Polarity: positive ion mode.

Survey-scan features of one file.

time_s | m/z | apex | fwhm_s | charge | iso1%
935 | 684.246 | 7.1e0 | 6 | - | -
935 | 119.961 | 5.1e0 | 4 | - | -
935 | 807.270 | 4.1e0 | 6 | - | -
936 | 440.391 | 1.4e1 | 7 | - | -
936 | 172.994 | 1.4e1 | 17 | - | -
936 | 137.978 | 9.1e0 | 8 | - | -
936 | 528.446 | 8.1e0 | 7 | - | -
936 | 136.027 | 7.1e0 | 13 | - | -
937 | 527.467 | 1.8e1 | 8 | - | -
937 | 153.137 | 1.1e1 | 11 | - | -
937 | 572.479 | 9.1e0 | 7 | - | -
937 | 135.978 | 9.1e0 | 11 | - | -
938 | 102.095 | 2.3e1 | 9 | - | -
938 | 483.422 | 8.1e0 | 4 | - | -
939 | 427.398 | 2.3e1 | 15 | - | -
939 | 284.932 | 1.4e1 | 7 | - | -
939 | 142.104 | 7.0e0 | 9 | - | -
939 | 1005.333 | 6.1e0 | 9 | - | -
941 | 112.023 | 2.5e1 | 12 | - | -
941 | 536.195 | 2.4e1 | 9 | - | -
941 | 139.994 | 1.6e1 | 20 | - | -
941 | 620.463 | 4.1e0 | 7 | - | -
942 | 100.963 | 6.1e0 | 8 | - | -
943 | 245.894 | 2.2e1 | 21 | - | -
943 | 102.137 | 1.0e1 | 13 | - | -
943 | 219.190 | 4.1e0 | 8 | - | -
944 | 282.298 | 2.1e1 | 24 | - | -
944 | 141.969 | 1.5e1 | 15 | - | -
944 | 440.379 | 1.3e1 | 9 | - | -
944 | 612.215 | 1.0e1 | 19 | - | -
944 | 153.138 | 9.1e0 | 17 | - | -
944 | 531.399 | 5.6e0 | 8 | - | -
945 | 391.302 | 2.0e1 | 4 | - | -
945 | 610.220 | 1.3e1 | 17 | - | -
945 | 244.898 | 8.9e0 | 16 | - | -
946 | 482.431 | 2.5e1 | 19 | - | -
946 | 526.456 | 2.5e1 | 15 | - | -
946 | 291.269 | 1.1e1 | 9 | - | -
946 | 111.525 | 8.1e0 | 7 | - | -
946 | 102.517 | 5.1e0 | 10 | - | -
947 | 272.292 | 1.1e1 | 6 | - | -
947 | 452.417 | 8.1e0 | 14 | - | -
947 | 113.022 | 4.1e0 | 6 | - | -
948 | 684.257 | 8.9e0 | 9 | - | -
948 | 207.169 | 8.1e0 | 11 | - | -
948 | 112.093 | 6.0e0 | 13 | - | -
949 | 145.963 | 1.8e1 | 9 | - | -
949 | 223.997 | 1.0e1 | 8 | - | -
949 | 512.442 | 7.1e0 | 11 | - | -
950 | 117.967 | 1.8e1 | 11 | - | -
950 | 170.107 | 1.8e1 | 17 | - | -
950 | 571.503 | 1.3e1 | 9 | - | -
950 | 538.204 | 1.1e1 | 14 | - | -
950 | 102.078 | 1.1e1 | 9 | - | -
950 | 244.907 | 8.1e0 | 6 | - | -
951 | 536.202 | 2.6e1 | 9 | - | -
951 | 658.545 | 2.2e1 | 21 | - | -
951 | 715.236 | 1.6e1 | 18 | - | -
952 | 409.947 | 1.7e1 | 6 | - | -
952 | 528.447 | 1.1e1 | 12 | - | -
952 | 430.417 | 4.1e0 | 6 | - | -
953 | 614.513 | 2.1e1 | 11 | - | -
953 | 396.357 | 1.0e1 | 6 | - | -
953 | 429.120 | 9.1e0 | 9 | - | -
953 | 236.180 | 8.1e0 | 14 | - | -
953 | 509.429 | 5.1e0 | 11 | - | -
954 | 184.993 | 1.6e1 | 7 | - | -
954 | 106.912 | 1.6e1 | 14 | - | -
954 | 538.194 | 1.1e1 | 10 | - | -
954 | 428.389 | 9.1e0 | 8 | - | -
954 | 105.962 | 7.1e0 | 13 | - | -
955 | 146.988 | 1.0e1 | 10 | - | -
955 | 759.254 | 7.1e0 | 11 | - | -
955 | 703.564 | 6.1e0 | 9 | - | -
956 | 526.460 | 2.4e1 | 27 | - | -
956 | 438.412 | 1.5e1 | 7 | - | -
956 | 440.385 | 1.2e1 | 13 | - | -
956 | 335.309 | 1.1e1 | 6 | - | -
956 | 619.471 | 5.1e0 | 13 | - | -
957 | 144.991 | 1.7e1 | 26 | - | -
957 | 112.021 | 1.2e1 | 6 | - | -
957 | 113.970 | 8.1e0 | 9 | - | -
957 | 392.313 | 8.1e0 | 21 | - | -
958 | 149.032 | 1.7e1 | 27 | - | -
958 | 715.224 | 1.7e1 | 16 | - | -
958 | 659.567 | 6.1e0 | 12 | - | -
959 | 102.138 | 1.1e1 | 15 | - | -
959 | 103.094 | 9.1e0 | 10 | - | -
960 | 145.969 | 1.6e1 | 6 | - | -
960 | 101.970 | 8.3e0 | 9 | - | -
960 | 128.038 | 3.0e0 | 8 | - | -
961 | 391.305 | 2.7e1 | 14 | - | -
962 | 570.485 | 2.0e1 | 15 | 1 | 60
962 | 103.962 | 1.4e1 | 13 | - | -
962 | 397.358 | 5.3e0 | 14 | - | -
963 | 170.107 | 2.2e1 | 32 | - | -
963 | 484.421 | 2.1e1 | 13 | - | -
963 | 171.162 | 1.5e1 | 7 | - | -
964 | 228.207 | 2.0e1 | 7 | - | -
964 | 142.102 | 9.6e0 | 18 | - | -
